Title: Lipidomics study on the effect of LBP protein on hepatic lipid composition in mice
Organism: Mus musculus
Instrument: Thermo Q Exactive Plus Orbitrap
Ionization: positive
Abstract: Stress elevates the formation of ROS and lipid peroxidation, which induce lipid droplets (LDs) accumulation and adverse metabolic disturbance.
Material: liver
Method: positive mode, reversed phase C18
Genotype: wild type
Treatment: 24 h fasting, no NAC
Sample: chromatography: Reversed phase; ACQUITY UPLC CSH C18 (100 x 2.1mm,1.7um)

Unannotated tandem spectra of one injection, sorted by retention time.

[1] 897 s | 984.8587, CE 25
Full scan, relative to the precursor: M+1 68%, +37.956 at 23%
88.1124 100

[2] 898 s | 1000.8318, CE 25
102.1279 100
85.1016 3
103.1312 2

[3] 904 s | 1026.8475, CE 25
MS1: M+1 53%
102.1279 100
85.1015 3

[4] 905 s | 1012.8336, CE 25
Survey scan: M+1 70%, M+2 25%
88.1124 100
88.0761 6

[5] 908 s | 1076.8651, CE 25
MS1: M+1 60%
102.1280 100
85.1016 3

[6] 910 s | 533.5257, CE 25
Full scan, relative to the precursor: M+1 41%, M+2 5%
533.5252 100
301.2307 1

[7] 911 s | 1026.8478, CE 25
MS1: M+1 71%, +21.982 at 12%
102.1279 100
85.1017 3

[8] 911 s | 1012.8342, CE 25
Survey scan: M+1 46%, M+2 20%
88.1124 100
88.0762 4
623.5031 3
102.1279 2

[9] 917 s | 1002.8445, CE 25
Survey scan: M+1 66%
102.1279 100

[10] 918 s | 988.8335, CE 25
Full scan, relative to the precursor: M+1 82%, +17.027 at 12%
88.1124 100
599.5027 8
88.0761 2

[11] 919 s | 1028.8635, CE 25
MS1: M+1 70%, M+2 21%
102.1279 100

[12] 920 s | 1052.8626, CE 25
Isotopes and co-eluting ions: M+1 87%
102.1279 100

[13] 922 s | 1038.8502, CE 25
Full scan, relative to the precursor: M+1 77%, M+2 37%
88.1124 100
88.0762 2

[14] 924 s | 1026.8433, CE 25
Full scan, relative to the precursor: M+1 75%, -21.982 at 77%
102.1279 100

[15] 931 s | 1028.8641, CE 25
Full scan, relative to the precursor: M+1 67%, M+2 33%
102.1279 100

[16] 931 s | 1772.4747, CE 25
597.4871 100
599.5025 61
598.4901 52
600.5067 36
81.0703 16
95.0858 14
261.2200 11
877.7268 11
337.2729 10
121.1010 10
263.2360 9
109.1013 8
135.1168 8
878.7267 8
107.0858 6
93.0702 6
123.1166 6
163.1480 5

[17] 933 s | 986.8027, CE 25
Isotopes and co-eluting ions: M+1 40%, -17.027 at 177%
88.1124 100
231.2836 16
110.9320 15
168.0381 14
102.0246 14
853.6471 14
319.9797 14
421.3820 13
140.0370 13
775.8591 12

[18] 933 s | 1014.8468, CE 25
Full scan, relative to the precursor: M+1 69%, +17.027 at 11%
88.1124 100
88.0761 2

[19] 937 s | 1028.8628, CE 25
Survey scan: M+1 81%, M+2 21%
102.1279 100

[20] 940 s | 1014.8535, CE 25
88.1124 100

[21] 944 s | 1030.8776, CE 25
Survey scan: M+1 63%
102.1280 100

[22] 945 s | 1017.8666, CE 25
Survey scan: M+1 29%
88.1124 100
89.1156 9
115.1231 5
102.1279 4

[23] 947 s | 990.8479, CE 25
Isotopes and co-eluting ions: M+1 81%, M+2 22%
88.1124 100
601.5179 23
95.0857 3

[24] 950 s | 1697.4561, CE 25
573.4860 100
599.5023 83
547.4709 59
574.4895 52
600.5058 46
548.4744 28
81.0703 14
95.0858 14
263.2363 14
575.5024 12
571.4703 10
109.1012 8
123.1167 7
121.1011 7
337.2724 6
572.4750 6
135.1165 5
245.2261 5

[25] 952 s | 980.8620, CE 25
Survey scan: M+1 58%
102.1279 100

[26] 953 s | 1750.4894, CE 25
599.5020 100
600.5056 53
573.4863 31
574.4896 15
601.5180 12
95.0858 11
81.0703 11
263.2362 10
571.4706 10
602.5215 7
109.1013 6
337.2729 6
597.4874 6
575.5020 6
123.1168 5
880.7448 5
121.1012 5
879.7406 5

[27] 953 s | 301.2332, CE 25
126.2226 100
96.4698 68
112.8255 63
87.6558 62
122.7873 55
87.1881 51

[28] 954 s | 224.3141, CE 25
144.9060 100
75.4056 98
183.2703 89
97.1945 87
212.6168 85
144.0394 79
98.2851 76

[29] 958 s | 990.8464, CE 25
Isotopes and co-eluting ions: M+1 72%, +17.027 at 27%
88.1124 100
88.0761 2

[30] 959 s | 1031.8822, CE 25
102.1279 100
103.1313 9
